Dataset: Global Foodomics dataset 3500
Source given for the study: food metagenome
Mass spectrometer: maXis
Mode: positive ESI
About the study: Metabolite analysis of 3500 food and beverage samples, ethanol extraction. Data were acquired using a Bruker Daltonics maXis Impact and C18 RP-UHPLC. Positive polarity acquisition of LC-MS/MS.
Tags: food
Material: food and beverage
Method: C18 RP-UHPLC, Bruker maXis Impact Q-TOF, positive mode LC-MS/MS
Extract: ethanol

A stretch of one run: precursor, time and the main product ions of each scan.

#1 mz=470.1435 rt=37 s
mz,intensity
181.0723,100
417.0954,33
273.0507,21
399.0847,12
255.0398,11
289.1250,10
182.0771,9
138.0642,8
418.0965,7
237.0296,7
403.1078,7
242.0997,5
421.1097,5
405.1013,5
467.1584,5
423.1139,4
435.1096,3
293.0679,3

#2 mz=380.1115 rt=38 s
mz,intensity
203.0542,100
181.0719,94
273.0517,36
255.0404,24
237.0293,18
221.0645,15
219.0210,12
182.0760,9
138.0662,9
204.0578,7
203.1396,4

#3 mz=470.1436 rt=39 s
mz,intensity
181.0725,100
417.0939,32
273.0513,18
255.0402,14
182.0751,9
237.0303,9
418.0967,8
399.0874,7
405.0993,6
403.1033,5
138.0679,5
423.1113,5
289.1272,4
219.0195,4
297.0510,4
467.1544,4
242.0979,3

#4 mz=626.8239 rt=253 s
mz,intensity
624.0325,100
623.0337,43
625.0385,15
542.0101,8
541.0042,8
217.1346,6
478.9858,5
559.0203,4
477.9927,4
479.0943,4
622.0267,4
479.9964,4
447.0707,3
540.0054,3
560.0347,3
393.9725,3
532.7662,3

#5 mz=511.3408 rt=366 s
mz,intensity
511.3417,100
467.3482,14
269.1715,9
184.0747,7
468.3558,6
417.0588,5
297.1396,5

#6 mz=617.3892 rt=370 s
mz,intensity
617.3883,100
540.0065,85
558.0175,30
477.9873,30
283.0191,22
393.9693,20
475.9957,19
455.9879,13
413.9783,12
415.9717,12
331.9534,9
335.2563,8
457.9879,5
351.9619,5
289.9454,5
411.9857,4
494.0052,4
391.9751,4

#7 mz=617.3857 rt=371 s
mz,intensity
617.3869,100
540.0050,36
477.9883,14
558.0174,10
455.9875,8
475.9963,8
393.9714,7
283.0174,4
415.9718,4
331.9541,4
353.9573,3
413.9744,3
289.9427,3
395.9660,2
351.9597,2
373.9644,2
269.9387,2
541.0106,2

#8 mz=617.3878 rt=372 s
mz,intensity
617.3877,100
540.0053,28
477.9895,11
558.0165,9
455.9882,5
475.9959,5
393.9713,4
415.9728,4
413.9746,3
331.9564,3
457.9827,2
351.9582,2
291.9418,1
125.9923,1
289.9445,1
349.9655,1
602.0168,1
287.9433,1

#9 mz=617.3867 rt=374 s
mz,intensity
617.3876,100
540.0066,22
477.9897,9
558.0190,8
475.9959,5
455.9859,4
393.9705,4
413.9753,4
415.9730,3
331.9534,2
457.9820,2
351.9593,1
289.9417,1
290.9272,1
373.9628,1
353.9558,1
125.9925,1
291.9371,1

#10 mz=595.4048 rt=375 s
mz,intensity
337.2740,100
335.2585,95
263.2377,23
338.2773,20
336.2601,19
131.0699,17
149.0802,15
261.2195,11
155.0089,11
411.3087,10
129.0579,9
261.0346,8
467.3338,8
559.3828,8
223.1192,8
98.9841,7
135.1164,7
175.1479,7

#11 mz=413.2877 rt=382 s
mz,intensity
413.2877,100
119.0867,28
135.0817,7
107.0857,4
149.1359,3
120.0908,2
411.2737,2

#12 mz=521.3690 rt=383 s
mz,intensity
184.0737,100
337.2742,40
185.0772,11
338.2773,10
263.2368,7
124.9994,6
95.0864,5
131.0703,5
149.0818,4
109.1011,3
245.2280,3
